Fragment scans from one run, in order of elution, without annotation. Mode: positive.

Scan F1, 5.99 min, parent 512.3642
**ABUNDANT** 512.3573
**LESS ABUNDANT** 104.1072	121.1031	132.1021	365.1338
**LOW ABUNDANCE** 132.1249	133.1012	140.1421	184.0684	217.1679	232.0279	252.1383	258.1815	286.1689	303.3085	355.3433	363.1590	372.8829	374.9495	410.8093	420.9922	425.8860	436.9391	437.8215	440.8123	445.2484	445.9836	447.0223	449.0359	451.2822	466.8196	484.9837	493.2053	494.3463	494.9305	497.2088

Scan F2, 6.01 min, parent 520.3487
**ABUNDANT** 184.0747
**LESS ABUNDANT** 150.9778	217.1034	241.9137	306.3629	312.0812	341.0798	402.1468	403.0972	423.1716	445.1655	446.1728	449.1691	500.8010	518.2847
**LOW ABUNDANCE** 165.0549	170.9749	174.9480	189.1583	192.9600	198.9775	236.9466	245.1156	291.0204	320.9052	332.1706	372.8868	386.4744	391.9081	427.1649	434.9364	442.4770	455.0656	458.9542	463.0648	497.2000

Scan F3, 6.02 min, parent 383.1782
**ABUNDANT** 221.1200	302.1453	367.1886
**LESS ABUNDANT** 95.0843	107.9672	109.0277	117.0724	119.0184	136.9353	147.0247	153.0349	156.0384	170.9977	183.0445	187.1519	191.0354	198.0494	209.0107	217.0437	219.0500	228.0591	237.0631	247.1200	278.0199	279.0373	279.0928	293.0593	293.1382	301.8615	303.1489	304.1410	311.0636	312.0753	333.9285	365.1719	368.1954

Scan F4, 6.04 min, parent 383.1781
**ABUNDANT** 302.1466
**LESS ABUNDANT** 97.0302	97.0675	119.0909	129.0659	135.1200	136.1189	147.0285	156.0336	157.0316	158.9945	175.1505	184.0985	191.0371	192.0375	199.0166	218.7866	219.0179	219.0498	221.1195	228.0548	237.0639	261.0293	275.1368	285.0284	293.0551	311.0683	312.8969	325.1528	331.2206	337.9807	347.1783	350.0469	367.1923	368.1960	383.1771

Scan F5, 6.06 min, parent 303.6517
**ABUNDANT** 104.1062	124.9980	184.0730	212.2379	240.0997
**LESS ABUNDANT** 82.9478	107.9690	112.9976	116.9818	119.0856	128.0031	131.0130	136.9249	143.0880	158.0382	162.9475	167.0483	175.0688	180.9552	181.0283	212.9852	213.1624	214.0524	216.0516	220.9200	222.0781	223.1292	231.0736	241.1082	241.9288	245.1962	260.9120	263.0969	270.9193	298.1348

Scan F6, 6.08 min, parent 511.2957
**ABUNDANT** 511.2905
**LOW ABUNDANCE** 104.1042	109.1074	116.9905	163.1427	184.0658	189.1308	197.0478	219.0340	220.9350	240.9209	247.1229	268.1309	279.0925	283.0898	285.1360	318.1609	335.2095	336.2269	336.8110	349.2246	352.8863	366.1953	369.2216	371.1745	384.0522	389.8578	397.0344	404.8408	411.2019	436.5229	449.2211	460.8017	491.3195	494.0495	506.4593

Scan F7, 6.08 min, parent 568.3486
**ABUNDANT** 184.0742
**LESS ABUNDANT** 104.1081	507.2528	568.3414
**LOW ABUNDANCE** 104.1306	105.1098	105.9746	106.0463	124.9988	154.9413	161.0952	166.0581	175.1506	185.0755	186.0778	199.0419	201.0912	217.0358	258.1086	273.1499	307.1434	320.8538	330.1061	357.2589	376.8476	398.2646	422.9788	452.8136	454.0341	508.2458	509.2219	513.2583	549.0753	551.3203	565.3906	566.3159

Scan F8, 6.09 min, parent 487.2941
**ABUNDANT** 487.2911
**LESS ABUNDANT** 132.0608	143.0691	247.9840	261.0770	308.9142	314.1516	321.9062	324.8947	325.2391	329.1016	341.1824	387.0337	434.8737	449.9511	465.7879
**LOW ABUNDANCE** 129.0546	130.0604	159.0833	185.0449	235.1088	240.0351	260.9226	285.1360	286.9671	300.9265	306.8606	323.9340	334.8525	339.2699	366.8888	372.9672	388.8800	418.8305	425.8652	460.9128

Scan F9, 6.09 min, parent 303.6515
**ABUNDANT** 104.1077	184.0730	212.2406
**LESS ABUNDANT** 91.0513	109.1034	112.9916	117.0702	121.0999	130.0786	154.9438	156.0009	158.0366	162.9491	167.0469	180.9596	185.0771	192.0516	192.9560	197.0364	198.9679	206.0546	222.0220	228.9836	237.0797	240.0989	252.1002	254.9998	258.0421	260.1104	262.9289	263.9043	296.0620

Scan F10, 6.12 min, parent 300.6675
**ABUNDANT** 104.1073	184.0736
**LESS ABUNDANT** 107.0838	112.9911	130.9994	131.0829	132.1029	133.0985	136.9297	137.1054	180.9547	181.0185	182.0467	185.1315	192.9595	198.9684	212.9214	219.0693	224.1025	234.1352	236.9922	240.0992	254.9938	257.9382	258.0373	263.0679	264.9985	270.9155	272.0556	274.1276	283.1098	296.0524

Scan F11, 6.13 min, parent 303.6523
**ABUNDANT** 184.0732
**LESS ABUNDANT** 91.0527	104.1072	112.9921	118.9217	125.0023	131.0021	131.0860	136.9321	139.0297	142.0781	149.0116	158.0399	163.0130	167.0447	180.9586	185.0738	191.0872	192.9574	210.9711	222.9480	226.9068	228.9784	233.0625	240.1010	244.0279	244.9065	246.9837	254.9945	259.1006	261.9072	265.1042	269.9163	280.9395	281.9456	284.0783

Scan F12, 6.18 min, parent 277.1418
**ABUNDANT** 131.0023
**LESS ABUNDANT** 90.9761	105.0689	107.0864	109.1032	110.9780	111.0220	127.0339	132.0333	135.0576	143.0762	143.0929	145.0992	147.0304	149.0128	152.9904	156.0354	157.0391	158.9980	163.0791	171.0870	172.0773	177.0026	177.9031	187.1081	191.0273	195.9097	196.1105	201.0122	203.0221	205.0388	215.9230	222.9957	233.0371	234.9364	267.1769

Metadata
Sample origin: Acropora yongei
Mass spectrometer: maXis
Material: coral tissue extract
Method: C18 UPLC, positive ESI, maXis Q-TOF
Extract: 70% methanol
Project: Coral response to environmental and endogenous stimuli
